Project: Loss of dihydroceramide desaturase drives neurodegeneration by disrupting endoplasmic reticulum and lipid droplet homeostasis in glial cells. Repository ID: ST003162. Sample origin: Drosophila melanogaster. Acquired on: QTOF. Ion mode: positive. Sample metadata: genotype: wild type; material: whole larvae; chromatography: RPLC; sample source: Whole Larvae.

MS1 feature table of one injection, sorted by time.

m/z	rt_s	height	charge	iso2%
528.499	898	1.9e3	1	-
860.420	898	1.8e3	1	-
136.112	898	1.7e3	-	-
155.129	898	1.6e3	-	-
514.483	898	1.5e3	1	-
123.088	898	1.4e3	-	-
1323.943	898	4.0e3	1	37
449.360	898	2.2e3	1	-
97.075	898	1.8e3	-	-
138.091	898	1.8e3	-	-
280.264	898	1.6e3	-	-
420.322	898	1.4e3	-	-
149.024	898	1.3e3	-	-
296.259	899	1.8e3	-	-
360.363	899	1.7e3	-	-
100.076	899	1.6e3	-	-
765.529	899	5.1e3	2	-
966.523	899	2.1e3	1	-
139.123	899	2.1e3	-	-
111.091	899	1.8e3	-	-
914.509	900	4.0e3	1	23
1461.990	900	2.0e3	1	59
304.300	900	1.8e3	-	-
755.040	900	1.7e3	-	-
692.522	900	9.8e3	-	-
863.512	900	5.9e3	1	-
1440.003	900	4.1e3	1	49
694.525	900	3.5e3	1	-
1143.301	900	2.2e3	2	-
700.489	900	1.9e3	-	-
1418.021	901	6.9e3	1	41
1487.543	901	2.9e3	1	-
1508.064	901	1.6e3	1	-
1109.268	901	1.5e3	2	-
1475.081	901	1.4e3	-	-
877.506	901	1.4e3	-	-
1498.048	901	1.4e3	1	-
954.499	902	3.4e3	1	-
976.480	902	1.7e3	-	-
672.540	902	3.6e3	1	-
797.515	902	3.2e3	-	-
1537.087	902	2.5e3	-	-
465.394	903	9.8e3	1	-
1534.583	903	6.1e3	2	-
775.528	903	2.7e3	2	-
769.049	903	2.6e3	-	-
1585.063	903	1.7e3	2	-
1145.316	903	4.1e3	2	-
824.528	903	2.1e3	1	-
1179.305	903	2.0e3	2	-
397.755	903	1.8e3	-	-
125.000	903	1.7e3	-	-
1573.563	903	1.7e3	2	-
1521.572	903	1.6e3	-	-
1206.787	903	1.4e3	2	-
675.507	904	3.1e3	1	-
1591.076	904	2.2e3	1	-
1180.807	904	1.9e3	-	-
1190.803	904	1.8e3	2	-
876.503	904	1.7e3	-	-
1613.058	904	1.6e3	1	-
1486.083	904	9.2e3	1	43
1523.084	904	7.0e3	2	-
184.073	904	6.4e3	-	-
1146.818	904	2.7e3	-	-
483.405	904	2.1e3	-	-
1153.299	904	1.4e3	2	-
1536.581	904	1.4e3	-	-
1510.074	905	2.2e3	2	-
1522.075	905	1.4e3	-	-
1511.579	905	2.4e3	-	-
840.505	905	2.1e3	-	-
936.653	905	1.8e3	-	-
838.497	906	1.6e3	-	-
800.590	906	2.0e3	-	-
885.655	907	3.6e3	1	-
1500.042	907	1.7e3	2	-
804.477	907	1.5e3	-	-
788.598	907	1.7e3	-	-
915.513	907	1.4e3	-	-
1133.770	908	1.4e3	-	-
1122.277	908	1.9e3	2	-
1448.002	908	1.8e3	1	46
1466.018	909	7.3e3	1	48
743.484	909	1.0e4	1	12
721.502	909	8.9e3	1	14
285.242	909	1.9e3	-	-
1466.516	909	1.6e3	1	-
822.622	910	2.4e3	1	-
702.508	910	1.9e3	-	-
1408.984	910	1.6e3	1	-
1432.487	910	1.4e3	2	-
1397.956	910	7.9e3	1	46
1431.976	910	1.8e3	1	42
759.464	910	1.5e3	-	-
732.455	911	8.7e3	1	-
775.596	911	7.0e3	-	-
886.436	911	1.9e3	1	-
508.471	911	1.6e3	-	-
772.444	911	1.4e3	-	-
